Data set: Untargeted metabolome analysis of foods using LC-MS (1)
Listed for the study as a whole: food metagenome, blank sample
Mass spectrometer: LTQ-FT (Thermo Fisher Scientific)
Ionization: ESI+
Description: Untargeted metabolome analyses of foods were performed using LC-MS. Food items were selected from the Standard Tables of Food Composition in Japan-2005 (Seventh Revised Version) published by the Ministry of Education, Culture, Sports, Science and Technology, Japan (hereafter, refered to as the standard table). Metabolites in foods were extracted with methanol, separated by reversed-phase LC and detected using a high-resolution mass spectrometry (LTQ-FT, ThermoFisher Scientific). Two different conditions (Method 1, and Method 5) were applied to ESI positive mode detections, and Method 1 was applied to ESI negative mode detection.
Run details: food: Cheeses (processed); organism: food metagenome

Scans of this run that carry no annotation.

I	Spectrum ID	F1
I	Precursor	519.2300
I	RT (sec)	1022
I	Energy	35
m/z (Th)	Relative
148.0985	0.04
197.2161	0.09
224.9449	0.31
241.0643	0.12
243.0943	0.04
259.0956	0.74
277.0920	0.63
325.9835	0.07
354.1915	1.00
372.2648	0.22
401.1235	0.03
421.1265	0.03
455.2664	0.02
465.2332	0.05
475.1647	0.03
480.7144	0.02
483.2107	0.33
501.2508	0.69

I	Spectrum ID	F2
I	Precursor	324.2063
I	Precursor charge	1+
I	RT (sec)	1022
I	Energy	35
m/z (Th)	Relative
212.0928	0.02
226.1224	0.01
268.1759	1.00

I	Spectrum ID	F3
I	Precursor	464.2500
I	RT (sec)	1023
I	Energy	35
m/z (Th)	Relative
244.1588	0.02
292.1543	0.02
315.1284	0.02
350.3756	0.04
375.3905	0.03
447.2734	1.00
448.2753	0.02

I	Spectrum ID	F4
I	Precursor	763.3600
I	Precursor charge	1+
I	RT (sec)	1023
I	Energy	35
m/z (Th)	Relative
388.1001	0.25
389.3828	0.35
421.1134	0.10
467.2515	0.37
485.3574	0.51
518.6920	0.21
519.5103	0.14
535.7004	0.37
596.3694	0.13
598.6315	0.11
599.6359	0.52
616.3949	0.87
648.3473	0.38
665.3749	0.33
706.4533	0.13
728.4478	0.24
745.3806	1.00
746.4739	0.40

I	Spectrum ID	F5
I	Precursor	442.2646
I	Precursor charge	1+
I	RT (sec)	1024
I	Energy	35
m/z (Th)	Relative
213.1214	0.04
230.1853	1.00

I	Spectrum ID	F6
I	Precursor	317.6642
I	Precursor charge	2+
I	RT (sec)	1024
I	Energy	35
m/z (Th)	Relative
150.0011	0.03
201.1406	0.26
229.0848	0.55
261.6884	0.02
270.7902	0.03
278.1736	0.02
294.6434	0.15
295.4050	0.02
298.9789	0.01
300.2498	0.03
304.8671	0.02
308.9211	0.63
368.8878	0.03
374.7473	0.02
389.2485	0.03
406.2549	1.00
485.3987	0.08
503.3804	0.02

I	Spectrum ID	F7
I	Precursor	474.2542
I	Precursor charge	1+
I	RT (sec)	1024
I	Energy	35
m/z (Th)	Relative
182.0845	0.03
202.9466	0.03
209.9695	0.02
227.0621	0.07
228.1418	0.03
244.0462	0.07
245.0526	0.25
262.0785	1.00
324.7974	0.05
327.2075	0.24
348.2105	0.02
357.1473	0.02
375.3792	0.08
383.8046	0.03
438.3658	0.03
439.2495	0.05
456.2539	0.14
457.1439	0.28

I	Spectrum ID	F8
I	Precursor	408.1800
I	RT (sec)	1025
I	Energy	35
m/z (Th)	Relative
135.9822	0.05
148.0204	0.08
215.1850	0.01
233.0848	0.26
245.2054	0.95
261.0800	1.00
292.8355	0.01
318.0639	0.02
323.3519	0.01
357.2536	0.05
362.2682	0.02
367.0027	0.02
372.0604	0.03
389.3478	0.03
390.2418	0.08
391.1375	0.06

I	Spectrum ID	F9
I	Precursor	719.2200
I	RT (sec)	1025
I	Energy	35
m/z (Th)	Relative
275.9653	0.07
343.0837	0.13
346.4067	0.09
376.2211	0.35
439.0364	0.15
474.0850	0.28
543.3472	0.12
568.3499	0.17
569.3218	0.22
572.3591	0.37
586.3986	0.52
601.2253	0.13
603.5456	0.24
621.4822	1.00
660.3326	0.11
666.1700	0.19
684.0844	0.08
701.3880	0.55

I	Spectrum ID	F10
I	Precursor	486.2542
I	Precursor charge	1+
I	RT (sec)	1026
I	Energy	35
m/z (Th)	Relative
211.1817	0.09
213.0972	0.02
226.1152	0.08
241.0677	0.10
258.1058	0.81
259.0647	0.49
276.1093	0.37
321.2351	0.04
339.3272	0.13
355.2784	0.02
356.2625	0.02
357.3473	0.02
371.1828	0.02
373.2289	1.00
440.1399	0.02
451.4546	0.03
468.3369	0.18
469.3544	0.05

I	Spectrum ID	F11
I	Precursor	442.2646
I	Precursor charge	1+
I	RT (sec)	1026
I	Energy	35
m/z (Th)	Relative
213.0534	0.05
230.0902	1.00

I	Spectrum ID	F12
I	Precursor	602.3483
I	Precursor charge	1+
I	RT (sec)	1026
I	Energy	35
m/z (Th)	Relative
244.1179	0.93
261.0986	0.27
325.2344	0.29
343.2642	0.80
357.2131	0.35
358.2268	0.29
375.3024	0.49
408.3477	0.39
435.2239	0.30
436.2350	0.53
453.2921	0.58
454.3815	0.70
471.2769	0.59
474.2355	0.56
489.4188	0.45
567.3532	0.28
584.4821	1.00
585.4679	0.92

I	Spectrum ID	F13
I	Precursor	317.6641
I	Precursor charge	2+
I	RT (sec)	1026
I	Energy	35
m/z (Th)	Relative
150.0199	0.03
201.1249	0.29
229.0652	0.53
270.6996	0.04
278.0364	0.01
294.7012	0.12
300.0584	0.04
308.3478	0.09
308.9783	0.50
357.1482	0.02
362.6998	0.02
368.8015	0.01
374.4719	0.03
389.3067	0.02
406.2892	1.00
467.4883	0.01
485.4074	0.10
529.3887	0.02

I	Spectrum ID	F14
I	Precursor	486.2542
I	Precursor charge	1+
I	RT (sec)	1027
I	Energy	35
m/z (Th)	Relative
211.0046	0.09
223.1323	0.03
226.0937	0.05
241.1862	0.17
242.0569	0.05
258.1397	0.87
259.1272	0.79
260.1827	0.15
276.1284	0.49
277.2082	0.11
321.3705	0.05
339.2046	0.18
340.2280	0.05
373.2023	1.00
374.2482	0.30
451.2173	0.03
468.3317	0.23
469.3286	0.14

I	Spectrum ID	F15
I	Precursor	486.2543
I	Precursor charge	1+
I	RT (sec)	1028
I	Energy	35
m/z (Th)	Relative
194.9024	0.02
211.0195	0.11
223.0719	0.02
226.2397	0.06
241.0461	0.13
258.1050	0.76
259.1434	0.51
276.1031	0.46
321.2374	0.04
339.1769	0.11
349.3405	0.02
355.8841	0.02
371.2519	0.03
373.1573	1.00
383.2010	0.02
440.2701	0.02
468.3532	0.20
469.4193	0.06

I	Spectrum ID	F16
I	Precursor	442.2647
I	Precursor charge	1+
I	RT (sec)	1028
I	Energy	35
m/z (Th)	Relative
213.0253	0.05
230.1561	1.00

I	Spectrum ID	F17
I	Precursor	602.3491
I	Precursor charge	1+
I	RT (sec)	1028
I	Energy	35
m/z (Th)	Relative
226.1420	0.26
244.1285	0.35
325.3099	0.26
342.3261	0.24
343.2744	0.25
357.2437	0.30
375.2563	0.28
436.2015	0.43
453.2357	0.56
454.3057	0.67
456.2698	0.29
471.3181	0.78
474.4605	0.27
489.4300	0.25
566.3833	0.21
567.4992	0.25
584.3839	0.76
585.4782	1.00

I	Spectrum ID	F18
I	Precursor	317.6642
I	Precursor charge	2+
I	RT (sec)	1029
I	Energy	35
m/z (Th)	Relative
149.8578	0.04
201.1132	0.23
229.0091	0.45
261.6033	0.01
270.8225	0.02
285.6060	0.02
294.6729	0.20
298.9436	0.03
300.1560	0.04
308.8349	0.72
310.1493	0.01
368.7942	0.02
374.5639	0.04
389.2829	0.04
406.3379	1.00
467.3310	0.02
468.4437	0.01
485.4345	0.13

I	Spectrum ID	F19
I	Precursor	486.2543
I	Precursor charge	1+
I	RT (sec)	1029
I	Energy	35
m/z (Th)	Relative
210.9892	0.12
212.0298	0.08
227.2530	0.04
241.0764	0.13
242.1566	0.05
258.1247	0.58
259.0919	1.00
260.1702	0.22
276.1057	0.34
277.1354	0.15
321.3769	0.04
322.1881	0.04
339.2607	0.04
340.3669	0.04
373.2084	0.71
374.3488	0.70
469.2811	0.22
470.2423	0.05

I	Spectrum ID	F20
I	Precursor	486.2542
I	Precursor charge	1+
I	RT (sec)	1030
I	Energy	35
m/z (Th)	Relative
182.9217	0.03
194.8339	0.02
210.9441	0.10
223.0556	0.02
226.1282	0.05
241.1426	0.18
258.1332	0.86
259.1969	0.48
276.1894	0.36
321.1015	0.04
339.3357	0.10
356.2245	0.02
357.3404	0.03
371.1753	0.03
373.2977	1.00
399.3666	0.02
468.3051	0.20
469.2877	0.06

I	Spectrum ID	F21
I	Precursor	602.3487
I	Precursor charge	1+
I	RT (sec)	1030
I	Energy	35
m/z (Th)	Relative
226.1673	0.26
244.0591	0.37
325.2081	0.18
343.2755	0.21
357.1853	0.18
375.1736	0.41
436.2675	0.39
443.3216	0.16
453.2489	0.51
454.3063	0.53
456.1494	0.20
471.4429	0.63
474.3703	0.22
489.4024	0.42
566.5011	0.15
567.4940	0.18
584.3866	0.58
585.4709	1.00

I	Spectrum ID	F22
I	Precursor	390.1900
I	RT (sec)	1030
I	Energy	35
m/z (Th)	Relative
129.9374	0.02
148.0647	0.17
225.1111	0.06
243.0197	0.12
354.0629	0.13
372.1312	1.00
380.9524	0.02

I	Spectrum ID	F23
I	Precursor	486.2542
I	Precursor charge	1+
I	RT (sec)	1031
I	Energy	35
m/z (Th)	Relative
211.0645	0.16
212.0910	0.04
223.0596	0.03
241.0677	0.20
242.0894	0.07
258.1409	0.86
259.0696	1.00
260.1631	0.27
276.1343	0.39
277.2015	0.24
339.2060	0.10
340.3534	0.11
367.2518	0.03
373.2475	0.87
374.2427	0.69
468.4308	0.16
469.3908	0.17
470.2794	0.07

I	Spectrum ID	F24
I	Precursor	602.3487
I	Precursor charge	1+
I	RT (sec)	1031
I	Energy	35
m/z (Th)	Relative
244.0874	0.37
325.2487	0.25
343.2072	0.19
357.3119	0.20
375.1708	0.36
426.2808	0.19
436.1700	0.42
443.2688	0.21
453.3391	0.39
454.3555	0.57
471.2974	0.54
472.2979	0.18
474.2361	0.25
566.3726	0.18
567.2990	0.34
584.4666	0.52
585.4855	1.00
586.4797	0.42

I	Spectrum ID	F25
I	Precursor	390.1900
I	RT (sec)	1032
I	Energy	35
m/z (Th)	Relative
130.0101	0.01
148.0430	0.16
224.9851	0.05
243.0980	0.09
354.0897	0.12
372.1992	1.00
373.1723	0.01

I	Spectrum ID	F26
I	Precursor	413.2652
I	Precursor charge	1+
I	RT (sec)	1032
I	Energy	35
m/z (Th)	Relative
155.9854	0.07
170.8738	0.05
182.9110	0.02
189.0222	0.09
232.2724	0.04
265.1525	0.03
278.1418	0.05
284.2166	0.09
301.2338	1.00
322.8607	0.06
334.1667	0.03
356.2754	0.03
367.0378	0.04
374.7383	0.04
389.9420	0.08
395.3378	0.24
396.3695	0.08
404.0483	0.13

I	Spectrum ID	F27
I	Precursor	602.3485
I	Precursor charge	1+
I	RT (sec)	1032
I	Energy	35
m/z (Th)	Relative
244.1789	0.40
325.2597	0.24
343.2681	0.34
357.2761	0.17
375.1762	0.50
435.4760	0.21
436.3815	0.36
443.4256	0.20
453.3132	0.49
454.3093	0.66
471.3365	0.62
472.3417	0.24
474.3372	0.24
489.4443	0.31
567.4365	0.22
584.4860	0.79
585.4383	1.00
586.3596	0.26

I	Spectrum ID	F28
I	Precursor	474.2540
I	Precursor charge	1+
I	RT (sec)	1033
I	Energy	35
m/z (Th)	Relative
203.1295	0.09
213.0447	0.05
226.0820	0.03
227.0266	0.06
228.0789	0.09
244.9278	0.32
262.0738	1.00
281.9848	0.02
324.7001	0.06
327.2110	0.19
375.3113	0.04
394.7196	0.03
411.0368	0.02
429.0179	0.04
439.4612	0.02
444.3716	0.03
456.1190	0.14
457.2959	0.33

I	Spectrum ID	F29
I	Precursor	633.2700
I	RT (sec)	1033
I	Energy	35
m/z (Th)	Relative
243.1611	0.11
260.2327	0.07
324.3463	0.07
374.2004	0.21
423.2091	0.21
440.8165	0.08
450.9944	0.16
459.3170	0.17
469.1033	0.92
487.2579	1.00
551.9485	0.18
570.1768	0.06
584.6207	0.08
597.1281	0.27
598.1998	0.12
614.6494	0.07
615.3757	0.74
625.1022	0.08

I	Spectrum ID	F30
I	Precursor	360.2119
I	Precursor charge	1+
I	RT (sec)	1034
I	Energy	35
m/z (Th)	Relative
148.0071	0.07
185.0583	0.16
213.0231	1.00
247.0305	0.02
342.2224	0.01

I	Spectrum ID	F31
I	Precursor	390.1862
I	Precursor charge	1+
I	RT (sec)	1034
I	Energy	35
m/z (Th)	Relative
148.0338	0.15
215.1391	0.01
225.0775	0.05
243.0085	0.11
326.0721	0.01
354.1544	0.12
372.1521	1.00
380.7535	0.03
381.3603	0.02

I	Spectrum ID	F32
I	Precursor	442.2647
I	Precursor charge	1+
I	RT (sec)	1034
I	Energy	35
m/z (Th)	Relative
213.0356	0.03
214.2344	0.02
230.0952	1.00
231.0710	0.51
269.2998	0.11
310.2852	0.02
397.4596	0.01
405.3484	0.01
408.2241	0.01
428.9220	0.01

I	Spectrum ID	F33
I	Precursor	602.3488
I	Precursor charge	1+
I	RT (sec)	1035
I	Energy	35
m/z (Th)	Relative
244.0540	0.58
308.1015	0.20
325.2487	0.24
326.0748	0.21
343.3030	0.41
375.0530	0.42
435.2961	0.26
436.3010	0.44
453.3703	0.36
454.4590	0.21
471.4163	0.42
473.9514	0.57
489.4291	0.27
556.6136	0.37
566.3068	0.25
567.5080	0.39
584.5159	0.94
585.4003	1.00

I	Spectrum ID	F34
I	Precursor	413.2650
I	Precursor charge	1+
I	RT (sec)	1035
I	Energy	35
m/z (Th)	Relative
156.1017	0.04
170.9442	0.06
211.0198	0.02
264.0695	0.03
268.9223	0.03
281.1293	0.02
283.0653	0.03
284.2094	0.13
293.1207	0.07
301.1194	1.00
324.2079	0.03
356.6609	0.04
366.9926	0.03
389.6670	0.04
395.1498	0.26
396.0674	0.10
404.1925	0.05
405.1176	0.05

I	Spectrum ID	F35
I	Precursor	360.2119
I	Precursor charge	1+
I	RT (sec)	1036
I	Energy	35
m/z (Th)	Relative
148.0516	0.07
185.0842	0.16
213.0359	1.00
247.1711	0.02
342.2203	0.02

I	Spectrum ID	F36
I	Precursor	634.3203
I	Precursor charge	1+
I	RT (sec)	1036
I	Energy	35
m/z (Th)	Relative
260.0959	0.17
261.2334	0.11
278.1951	0.13
339.1121	0.08
406.3548	0.28
424.3361	0.07
452.2818	0.09
467.3760	0.12
468.3433	0.16
470.1968	0.17
485.4346	1.00
488.2945	0.15
519.3795	0.24
598.0646	0.17
599.4520	0.09
616.1714	0.19
617.2897	0.25
625.0760	0.11

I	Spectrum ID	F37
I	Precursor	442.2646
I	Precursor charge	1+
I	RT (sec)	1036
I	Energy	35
m/z (Th)	Relative
132.9538	0.01
213.0950	0.09
230.0586	1.00
231.1432	0.73
269.2822	0.06
396.7755	0.02
406.9469	0.03
425.1025	0.02

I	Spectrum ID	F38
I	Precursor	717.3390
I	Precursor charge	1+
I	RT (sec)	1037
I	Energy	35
m/z (Th)	Relative
244.1942	0.07
359.0611	0.06
376.2052	0.11
438.3687	0.07
439.0866	0.06
456.3197	0.17
472.3088	0.08
489.2839	0.31
539.4261	0.08
540.2846	0.07
550.3941	0.07
567.4603	1.00
568.3110	0.13
585.3149	0.79
681.5052	0.14
682.2534	0.21
699.3421	0.28
700.3447	0.31

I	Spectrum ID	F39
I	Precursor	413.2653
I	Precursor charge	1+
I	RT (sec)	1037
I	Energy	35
m/z (Th)	Relative
156.0675	0.08
170.9452	0.06
177.0998	0.02
189.0519	0.04
266.3237	0.02
284.1581	0.12
301.2532	1.00
322.9676	0.02
341.7951	0.03
356.9931	0.04
377.1985	0.04
379.7867	0.02
395.2586	0.20
396.2713	0.06
397.1092	0.02
399.3748	0.02
404.1303	0.19
405.0118	0.03

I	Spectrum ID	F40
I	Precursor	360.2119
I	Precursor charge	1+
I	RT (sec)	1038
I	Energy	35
m/z (Th)	Relative
148.0357	0.07
185.1508	0.15
213.0168	1.00
247.1319	0.01
342.0606	0.02

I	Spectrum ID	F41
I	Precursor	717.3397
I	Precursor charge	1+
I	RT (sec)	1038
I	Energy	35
m/z (Th)	Relative
228.2299	0.05
357.1920	0.07
358.2100	0.10
376.0739	0.10
439.2443	0.04
472.3651	0.27
489.2041	0.29
540.2088	0.12
550.4199	0.05
557.4138	0.09
567.3249	1.00
568.3150	0.34
585.3087	0.73
585.9526	0.04
681.1916	0.23
682.1981	0.14
699.3401	0.23
700.2962	0.29

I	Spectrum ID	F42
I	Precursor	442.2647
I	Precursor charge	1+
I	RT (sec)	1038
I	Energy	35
m/z (Th)	Relative
133.1074	0.03
212.1464	0.01
212.9628	0.03
213.9775	0.03
230.0486	1.00
231.0446	0.69
245.0799	0.01
269.2076	0.13
341.3175	0.01
344.7811	0.02
363.1484	0.03
397.0974	0.01
406.7175	0.02
423.0172	0.01

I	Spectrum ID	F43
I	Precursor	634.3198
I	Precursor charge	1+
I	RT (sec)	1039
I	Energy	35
m/z (Th)	Relative
260.2130	0.20
278.1734	0.16
339.1978	0.09
357.3406	0.14
406.2991	0.36
467.4305	0.15
468.4570	0.36
469.4218	0.07
470.2764	0.06
485.4113	1.00
486.8495	0.15
488.1815	0.10
519.4387	0.60
596.2797	0.08
599.2965	0.10
616.2042	0.41
617.4435	0.43
625.1402	0.15

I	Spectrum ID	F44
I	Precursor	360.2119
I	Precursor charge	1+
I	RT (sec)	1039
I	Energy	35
m/z (Th)	Relative
130.0365	0.01
148.0546	0.06
149.0791	0.03
172.9879	0.01
185.0362	0.12
186.1192	0.13
201.2025	0.02
213.0509	0.66
214.0965	1.00
229.1272	0.06
248.2053	0.02
262.2698	0.01
274.9792	0.01
289.0842	0.01
315.0168	0.02
342.7069	0.02
352.2785	0.02
352.8829	0.05

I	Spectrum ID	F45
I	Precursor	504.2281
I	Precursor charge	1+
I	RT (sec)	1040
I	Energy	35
m/z (Th)	Relative
147.0837	0.08
225.9543	0.02
242.1831	0.02
243.1213	0.07
245.0605	0.28
260.2258	0.63
329.9740	0.11
340.2694	0.03
358.1681	1.00
389.3115	0.04
407.9527	0.03
414.2067	0.04
458.1658	0.02
486.2113	0.33
487.0314	0.03
494.9182	0.02

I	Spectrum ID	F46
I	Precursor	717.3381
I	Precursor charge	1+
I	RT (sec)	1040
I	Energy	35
m/z (Th)	Relative
244.0900	0.11
262.3133	0.07
357.0836	0.13
376.3561	0.18
438.7224	0.05
472.0330	0.22
489.2719	0.34
539.4630	0.07
550.2507	0.06
567.3592	1.00
568.1567	0.31
585.3212	0.65
664.1850	0.15
665.1669	0.06
681.4470	0.08
682.3276	0.30
699.3006	0.14
700.2908	0.28

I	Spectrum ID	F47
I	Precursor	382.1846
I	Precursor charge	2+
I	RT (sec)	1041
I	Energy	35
m/z (Th)	Relative
170.1230	0.13
201.0847	0.28
229.1169	0.26
312.2443	0.05
325.8509	0.08
340.0449	0.14
349.1739	0.04
359.1682	0.06
364.3302	0.14
370.0733	0.07
373.2534	0.81
406.4355	0.15
407.3571	0.05
489.6950	0.04
535.3817	1.00
596.3915	0.08
599.4907	0.05
616.3372	0.27

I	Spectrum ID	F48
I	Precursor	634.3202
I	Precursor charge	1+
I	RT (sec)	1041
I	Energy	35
m/z (Th)	Relative
260.2657	0.12
261.1094	0.14
339.2396	0.13
357.2027	0.19
405.7222	0.17
406.3370	0.31
467.3742	0.31
468.4519	0.13
469.3011	0.07
470.3055	0.07
485.3914	1.00
488.2785	0.12
519.3445	0.34
552.8073	0.10
599.5427	0.17
616.1540	0.14
617.4504	0.18
624.7903	0.07

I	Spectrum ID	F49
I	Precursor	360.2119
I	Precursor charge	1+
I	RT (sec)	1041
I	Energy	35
m/z (Th)	Relative
129.9802	0.01
148.0160	0.12
149.1468	0.04
185.0753	0.16
186.1191	0.13
213.0279	0.85
214.1382	1.00
229.2225	0.02
247.2675	0.01
248.1499	0.02
315.0081	0.02
338.7317	0.01
342.3138	0.01
343.0727	0.07
352.1461	0.02

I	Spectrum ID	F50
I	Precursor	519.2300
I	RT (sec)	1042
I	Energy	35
m/z (Th)	Relative
197.0052	0.09
225.0263	0.25
241.0493	0.17
243.2886	0.03
259.1093	0.69
277.2039	0.60
326.1330	0.07
344.1326	0.03
354.1850	1.00
357.1689	0.02
372.2416	0.33
421.2180	0.03
441.3445	0.02
455.3529	0.02
465.3456	0.03
482.7015	0.03
483.3240	0.28
501.2547	0.51

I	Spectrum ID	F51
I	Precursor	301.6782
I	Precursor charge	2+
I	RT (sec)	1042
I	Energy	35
m/z (Th)	Relative
132.0502	0.04
228.1687	0.03
255.1079	0.01
261.0327	0.02
269.9754	0.05
274.9848	0.01
278.5883	0.12
284.0119	0.11
292.9135	1.00
293.7298	0.01
342.3175	0.02
375.2072	0.05
453.3978	0.01
471.3790	0.46
585.3890	0.02

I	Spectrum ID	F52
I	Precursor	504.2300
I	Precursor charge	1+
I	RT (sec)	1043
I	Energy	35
m/z (Th)	Relative
147.0278	0.11
217.1204	0.03
220.8874	0.01
245.1149	0.38
260.2003	0.57
322.3322	0.02
329.8168	0.06
358.0835	1.00
371.2176	0.03
438.4619	0.02
440.4202	0.02
444.0655	0.02
468.1024	0.15
469.2325	0.03
486.2691	0.38
487.2502	0.08
491.6844	0.01
495.7932	0.04

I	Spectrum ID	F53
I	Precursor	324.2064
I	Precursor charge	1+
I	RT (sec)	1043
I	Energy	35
m/z (Th)	Relative
212.0573	0.03
268.1889	1.00

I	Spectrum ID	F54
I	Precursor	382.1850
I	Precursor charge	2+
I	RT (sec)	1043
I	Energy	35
m/z (Th)	Relative
148.0453	0.06
151.9954	0.04
201.1643	0.26
229.0946	0.30
253.3743	0.05
294.7916	0.06
326.2599	0.04
340.0980	0.10
349.0725	0.04
358.2947	0.06
364.2284	0.16
373.2386	0.67
406.3363	0.11
535.3173	1.00
536.3770	0.04
596.4628	0.06
599.4294	0.06
616.3069	0.35

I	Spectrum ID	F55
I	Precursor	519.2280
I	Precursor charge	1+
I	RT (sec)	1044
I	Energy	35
m/z (Th)	Relative
148.0127	0.04
195.0243	0.04
197.0153	0.20
212.8678	0.02
224.9924	0.27
241.1049	0.20
243.0788	0.05
259.0656	0.68
277.1677	0.51
326.1834	0.05
331.2086	0.03
336.3388	0.03
354.1976	1.00
372.1895	0.47
400.8672	0.03
455.1802	0.04
483.2843	0.17
501.2889	0.56

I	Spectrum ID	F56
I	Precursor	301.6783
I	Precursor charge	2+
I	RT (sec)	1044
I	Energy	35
m/z (Th)	Relative
131.9487	0.05
228.0930	0.02
261.1558	0.03
270.0056	0.05
275.1425	0.01
278.6358	0.08
284.0394	0.12
292.9189	1.00
293.8175	0.01
342.1717	0.03
375.1900	0.06
471.3239	0.45
585.3687	0.04

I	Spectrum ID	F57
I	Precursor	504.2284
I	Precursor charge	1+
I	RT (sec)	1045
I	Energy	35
m/z (Th)	Relative
146.9492	0.13
217.2312	0.03
243.0976	0.09
245.0160	0.34
260.1620	0.94
329.8140	0.13
339.2791	0.02
357.2192	0.07
358.2021	1.00
414.0697	0.04
438.5226	0.02
439.9997	0.03
445.7627	0.03
468.5022	0.06
469.2868	0.07
485.6920	0.04
486.3134	0.39
487.3655	0.07

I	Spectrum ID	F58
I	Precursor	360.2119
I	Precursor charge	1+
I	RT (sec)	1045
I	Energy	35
m/z (Th)	Relative
148.0859	0.10
149.1052	0.03
185.0939	0.11
186.0390	0.17
213.0801	0.90
214.0988	1.00
229.0146	0.03
247.0571	0.02
342.2468	0.02
342.9473	0.02
344.3829	0.01

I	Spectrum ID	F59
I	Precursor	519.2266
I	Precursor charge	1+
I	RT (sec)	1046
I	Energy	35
m/z (Th)	Relative
147.9928	0.03
197.1162	0.12
215.0381	0.04
224.9519	0.06
241.1690	0.27
259.1685	0.58
277.1653	0.41
325.9765	0.13
354.2092	1.00
372.2693	0.33
414.9269	0.01
465.8300	0.21
483.1407	0.14
484.3683	0.06
501.1548	0.64

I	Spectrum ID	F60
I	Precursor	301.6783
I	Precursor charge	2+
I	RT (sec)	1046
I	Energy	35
m/z (Th)	Relative
132.0377	0.04
183.1770	0.01
228.1996	0.03
243.1931	0.01
261.2485	0.03
269.6148	0.02
270.2391	0.05
278.6227	0.11
284.0029	0.14
292.9174	1.00
293.7509	0.02
325.5088	0.01
342.2414	0.02
375.1984	0.08
471.3965	0.48
585.5436	0.02

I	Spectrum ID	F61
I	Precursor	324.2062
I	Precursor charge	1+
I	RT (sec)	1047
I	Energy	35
m/z (Th)	Relative
212.0463	0.05
225.9320	0.02
268.1852	1.00

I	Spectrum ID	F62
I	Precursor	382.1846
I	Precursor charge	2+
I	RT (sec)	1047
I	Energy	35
m/z (Th)	Relative
147.9192	0.07
201.1038	0.29
229.1914	0.23
326.2976	0.06
340.2231	0.10
343.0953	0.08
348.9550	0.07
364.1952	0.07
366.0806	0.09
373.2097	0.49
406.5621	0.06
490.1402	0.07
518.4653	0.11
535.4072	1.00
536.2986	0.05
541.7975	0.09
596.3834	0.05
616.3517	0.57

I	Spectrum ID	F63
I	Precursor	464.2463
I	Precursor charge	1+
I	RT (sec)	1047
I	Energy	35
m/z (Th)	Relative
297.1216	0.04
315.0684	0.02
349.3129	0.01
350.3576	0.06
375.2536	0.04
447.2358	1.00
448.2213	0.02

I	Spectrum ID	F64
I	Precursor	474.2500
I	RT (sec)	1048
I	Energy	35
m/z (Th)	Relative
164.0254	0.02
181.0587	0.01
181.9379	0.02
185.0675	0.03
203.0226	0.04
213.0717	0.07
228.1479	0.05
245.1808	0.11
262.1707	1.00
282.1332	0.02
327.1165	0.22
344.1081	0.02
417.1123	0.02
429.4124	0.01
439.3065	0.02
456.4699	0.21
457.3076	0.29
464.9475	0.04

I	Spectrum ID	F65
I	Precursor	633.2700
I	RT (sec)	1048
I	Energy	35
m/z (Th)	Relative
245.1255	0.08
338.1110	0.12
356.3242	0.19
374.2047	0.37
383.4385	0.06
423.1436	0.21
441.0334	0.15
451.0585	0.22
459.3004	0.07
468.5166	0.07
469.1866	0.67
487.2584	1.00
535.1232	0.05
549.0795	0.04
560.7213	0.10
596.6915	0.23
597.3311	0.16
615.3132	0.61

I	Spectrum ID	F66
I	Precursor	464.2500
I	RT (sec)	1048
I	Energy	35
m/z (Th)	Relative
349.3913	0.02
350.3818	0.03
375.3865	0.01
419.0690	0.01
446.2794	0.02
447.2834	1.00
448.3754	0.02

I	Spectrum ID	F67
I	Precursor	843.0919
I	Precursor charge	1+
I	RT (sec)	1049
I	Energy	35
m/z (Th)	Relative
642.4865	0.16
690.0061	0.21
745.3126	0.11
755.9108	0.44
790.6578	0.37
798.9664	0.49
805.2981	1.00
824.3561	0.62
825.0670	0.66
827.0792	0.11

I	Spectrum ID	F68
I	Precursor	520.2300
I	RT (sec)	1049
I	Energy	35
m/z (Th)	Relative
197.1804	0.12
224.8401	0.20
226.1430	0.15
242.9681	0.10
259.1317	0.41
260.3099	0.09
277.1422	0.28
278.0821	0.20
345.0064	0.12
354.1163	0.13
355.0557	0.31
391.0648	0.15
473.9309	0.17
476.3870	0.17
483.2252	0.16
484.1902	0.77
501.2211	0.55
502.1890	1.00

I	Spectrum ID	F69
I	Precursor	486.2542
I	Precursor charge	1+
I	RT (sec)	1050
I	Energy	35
m/z (Th)	Relative
183.0875	0.03
211.1341	0.10
212.2254	0.02
223.0880	0.02
226.0744	0.03
241.2012	0.21
258.1493	0.78
259.0896	0.49
276.0837	0.35
321.3011	0.06
339.3432	0.13
355.3928	0.03
356.2625	0.03
371.3978	0.02
373.2662	1.00
442.4016	0.03
468.3028	0.18
469.3972	0.09

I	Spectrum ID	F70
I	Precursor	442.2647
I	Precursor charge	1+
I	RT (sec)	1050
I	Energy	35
m/z (Th)	Relative
213.1249	0.06
230.0873	1.00

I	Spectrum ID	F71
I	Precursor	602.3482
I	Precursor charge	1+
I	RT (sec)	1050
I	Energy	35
m/z (Th)	Relative
226.2188	0.17
244.1120	0.43
325.3876	0.22
339.3416	0.20
342.2502	0.22
343.2821	0.19
358.1511	0.20
436.4337	0.46
443.4810	0.31
453.2528	0.51
454.3922	0.76
471.4509	0.53
489.4856	0.23
556.3725	0.23
564.0201	0.16
566.4567	0.18
584.5192	0.47
585.5845	1.00

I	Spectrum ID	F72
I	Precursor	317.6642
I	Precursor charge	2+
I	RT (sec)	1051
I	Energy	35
m/z (Th)	Relative
150.0212	0.05
201.1355	0.24
229.0280	0.47
270.6425	0.03
278.0480	0.03
285.5766	0.01
293.9618	0.04
294.6733	0.11
295.3940	0.02
299.0696	0.03
304.2924	0.02
308.8967	0.73
368.6924	0.02
374.6913	0.06
389.3041	0.01
390.0249	0.02
406.3196	1.00
485.5177	0.11

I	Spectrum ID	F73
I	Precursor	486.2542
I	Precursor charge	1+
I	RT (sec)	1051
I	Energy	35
m/z (Th)	Relative
241.2012	0.20
242.0269	0.11
258.0832	0.57
259.0822	1.00
260.0903	0.32
276.1292	0.24
277.0585	0.18
304.3370	0.05
322.3598	0.09
338.8824	0.13
340.2012	0.07
373.1985	0.80
374.1980	0.83
428.8746	0.07
449.2076	0.05
450.7662	0.08
469.1931	0.27
470.1363	0.07

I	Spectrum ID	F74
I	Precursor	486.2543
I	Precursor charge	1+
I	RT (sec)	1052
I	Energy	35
m/z (Th)	Relative
211.1162	0.11
213.0518	0.03
226.0115	0.05
240.3006	0.05
241.1215	0.17
258.0776	0.76
259.0636	0.52
276.1992	0.40
321.2411	0.07
339.2097	0.11
349.3299	0.02
357.3063	0.04
373.2686	1.00
399.4068	0.02
440.4544	0.02
441.1414	0.02
468.3254	0.20
469.3419	0.06
